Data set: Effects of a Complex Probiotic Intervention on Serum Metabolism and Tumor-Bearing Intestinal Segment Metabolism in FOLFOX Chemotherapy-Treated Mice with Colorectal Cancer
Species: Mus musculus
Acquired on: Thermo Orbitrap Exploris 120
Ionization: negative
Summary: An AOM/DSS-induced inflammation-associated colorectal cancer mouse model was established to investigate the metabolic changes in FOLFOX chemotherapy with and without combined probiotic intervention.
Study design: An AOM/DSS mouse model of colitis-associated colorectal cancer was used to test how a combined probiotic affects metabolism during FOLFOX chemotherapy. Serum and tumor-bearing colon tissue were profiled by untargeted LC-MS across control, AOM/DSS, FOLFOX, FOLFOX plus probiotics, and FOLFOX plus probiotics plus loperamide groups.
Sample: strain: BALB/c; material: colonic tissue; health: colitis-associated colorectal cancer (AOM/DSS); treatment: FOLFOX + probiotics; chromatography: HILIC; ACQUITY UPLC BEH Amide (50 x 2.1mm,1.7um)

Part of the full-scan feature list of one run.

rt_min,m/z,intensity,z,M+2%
0.30,305.247,9.2e7,1,-
0.30,329.247,9.1e7,1,-
0.30,293.174,7.7e7,1,-
0.30,747.514,5.9e7,1,-
0.30,561.486,5.3e7,-,-
0.30,585.486,3.5e7,1,-
0.30,746.508,3.0e7,-,-
0.30,583.470,2.3e7,-,-
0.30,559.471,2.1e7,-,-
0.30,535.471,1.8e7,-,-
0.30,611.500,1.3e7,-,-
0.30,301.216,1.2e7,-,-
0.30,613.517,1.0e7,-,-
0.30,359.294,7.8e6,1,-
0.30,309.169,7.6e6,-,-
0.30,357.278,6.7e6,-,-
0.30,355.262,6.4e6,1,-
0.30,221.154,6.2e6,-,-
0.30,333.279,5.8e6,1,-
0.30,337.309,4.8e6,1,-
0.30,533.455,3.9e6,1,-
0.30,110.975,3.7e6,-,-
0.30,311.294,3.5e6,-,-
0.30,738.506,3.3e6,-,-
0.30,335.294,3.0e6,-,-
0.30,365.341,2.6e6,-,-
0.30,297.278,2.3e6,-,-
0.31,281.247,9.2e8,1,2
0.31,279.231,6.2e8,1,-
0.31,255.232,3.6e8,1,-
0.31,283.263,1.9e8,1,-
0.31,253.216,5.5e7,-,-
0.31,309.278,4.0e7,1,-
0.31,307.263,3.6e7,-,-
0.31,277.216,1.8e7,-,-
0.31,840.572,1.2e7,1,-
0.31,816.572,9.9e6,1,-
0.31,818.587,7.8e6,1,-
0.31,295.263,7.6e6,1,-
0.31,269.247,7.5e6,-,-
0.31,157.123,6.8e6,-,-
0.31,868.603,5.1e6,-,-
0.31,844.603,3.7e6,-,-
0.32,414.211,4.1e6,-,-
0.33,174.055,5.8e6,1,-
0.33,363.250,3.3e6,-,-
0.33,361.235,2.3e6,-,-
0.33,485.274,2.1e6,1,-
0.34,146.965,2.7e6,-,-
0.34,379.250,1.9e6,-,-
0.34,340.116,1.8e6,-,-
0.35,254.980,1.2e7,-,-
0.35,377.235,5.1e6,1,-
0.35,375.219,3.7e6,1,-
0.35,399.219,1.8e6,1,-
0.36,655.470,2.9e6,-,-
0.36,656.473,2.1e6,-,-
0.38,516.258,1.3e7,1,-
0.38,492.258,1.1e7,1,-
0.38,119.975,1.0e7,-,-
0.38,470.274,8.2e6,1,-
0.38,468.258,7.6e6,1,-
0.38,223.996,6.7e6,-,-
0.38,253.049,6.6e6,1,-
0.38,188.034,5.8e6,1,-
0.38,241.216,3.6e6,1,-
0.38,112.954,2.6e6,-,-
0.38,255.249,2.6e6,1,-
0.38,255.245,2.2e6,-,-
0.38,225.993,2.2e6,-,-
0.38,472.290,2.0e6,-,-
0.38,520.289,1.7e6,1,-
0.39,251.014,3.6e7,1,2
0.39,227.201,2.2e7,1,-
0.39,127.998,1.1e7,1,-
0.39,347.258,6.0e6,-,-
0.39,199.169,5.8e6,-,-
0.39,188.019,5.1e6,-,-
0.39,271.227,5.1e6,-,-
0.39,399.273,4.8e6,1,-
0.39,444.258,4.6e6,1,-
0.39,373.258,3.8e6,1,-
0.39,345.242,3.6e6,-,-
0.39,397.257,3.3e6,1,-
0.39,225.185,3.2e6,-,-
0.39,177.040,2.5e6,-,-
0.39,116.035,2.4e6,-,-
0.39,88.004,2.2e6,-,-
0.39,160.040,1.7e6,-,-
0.40,319.226,4.2e7,1,-
0.40,254.071,1.3e7,2,-
0.40,343.226,9.8e6,1,-
0.40,358.240,5.5e6,-,-
0.40,171.138,5.2e6,-,-
0.40,321.242,4.4e6,-,-
0.40,163.039,3.9e6,-,-
0.40,797.530,3.5e6,1,-
0.40,508.253,2.8e6,-,-
0.40,323.258,2.6e6,-,-
0.40,307.226,2.4e6,-,-
0.41,157.123,8.0e7,1,-
0.41,747.515,4.7e7,1,12
0.41,295.226,4.1e7,1,-
0.41,368.261,1.1e7,1,-
0.41,745.499,1.0e7,1,-
0.41,407.255,9.5e6,-,-
0.41,297.242,7.2e6,1,-
0.41,99.008,4.7e6,-,-
0.41,309.169,2.5e6,-,-
0.41,433.271,2.5e6,-,-
0.41,370.277,2.4e6,-,-
0.41,299.258,1.9e6,-,-
0.42,293.174,4.2e7,1,-
0.42,173.008,2.9e7,1,-
0.42,205.034,2.2e7,1,-
0.42,129.055,1.7e7,1,-
0.42,279.195,1.7e7,1,-
0.42,347.024,8.3e6,1,-
0.42,142.998,6.4e6,-,-
0.42,236.104,5.2e6,-,-
0.42,379.050,3.4e6,-,-
0.42,221.154,3.3e6,-,-
0.42,145.014,3.2e6,-,-
0.42,281.211,2.9e6,-,-
0.42,455.263,2.6e6,1,-
0.42,335.097,2.2e6,-,-
0.42,453.247,2.0e6,1,-
0.42,469.242,1.9e6,-,-
0.42,477.247,1.8e6,1,-
0.42,487.289,1.8e6,-,-
0.43,268.030,4.1e7,1,2
0.43,236.004,1.4e7,1,-
0.43,158.201,1.2e7,1,-
0.43,241.011,1.2e7,1,30
0.43,129.019,7.3e6,1,-
0.43,112.987,7.0e6,-,-
0.43,143.107,4.1e6,-,-
0.43,239.164,3.9e6,1,-
0.43,111.008,3.5e6,-,-
0.43,241.180,2.8e6,1,-
0.43,241.072,2.1e6,-,-
0.43,115.003,1.9e6,-,-
0.44,80.916,8.8e6,-,-
0.44,78.919,8.3e6,-,-
0.44,284.960,7.6e6,1,105
0.44,340.117,6.2e6,1,-
0.44,233.029,4.4e6,1,-
0.44,277.122,4.4e6,-,-
0.45,129.010,4.2e6,-,-
0.45,297.133,3.7e6,1,-
0.45,213.149,2.8e6,1,-
0.45,121.040,2.6e6,-,-
0.45,435.286,2.0e6,1,-
0.46,117.019,4.2e6,-,-
0.46,115.040,2.9e6,-,-
0.46,409.271,1.9e6,-,-
0.49,379.013,4.3e7,1,3
0.49,189.003,4.3e7,1,1
0.49,117.019,2.7e7,1,1
0.49,161.008,1.3e7,1,-
0.49,71.014,1.1e7,1,-
0.49,400.995,3.2e6,1,-
0.49,288.928,2.9e6,1,-
0.49,329.011,2.9e6,1,-
0.49,628.962,2.2e6,1,-
0.49,612.988,1.9e6,1,-
0.50,125.035,5.0e6,-,-
0.50,312.986,4.7e6,1,4
0.51,89.024,3.0e7,1,1
0.51,141.016,4.3e6,-,-
0.52,196.010,6.5e6,-,-
0.53,149.060,6.3e6,1,-
0.53,147.029,2.7e6,-,-
0.53,115.076,2.1e6,-,-
0.54,122.975,2.2e7,-,-
0.54,253.030,4.2e6,1,-
0.54,254.014,3.8e6,1,-
0.54,79.957,1.8e6,-,-
0.55,111.019,3.6e8,1,-
0.55,414.211,6.0e6,1,-
0.55,112.016,2.6e6,-,-
0.55,248.079,2.4e6,2,-
0.55,876.581,2.3e6,1,20
0.55,379.247,2.3e6,1,-
0.55,442.243,1.8e6,1,-
0.56,920.609,4.7e6,1,-
0.56,918.592,1.8e6,1,-
0.57,824.577,3.8e6,1,27
0.57,892.599,1.8e6,-,-
0.59,748.524,5.6e7,1,-
0.59,772.525,3.0e7,1,-
0.59,868.604,1.5e7,1,18
0.59,774.539,1.5e7,1,-
0.59,770.509,7.3e6,1,-
0.59,866.587,6.1e6,1,-
0.59,864.572,5.0e6,1,-
0.59,83.170,2.3e6,-,-
0.59,241.082,1.8e6,-,-
0.59,843.547,1.8e6,1,-
0.59,165.055,1.7e6,-,-
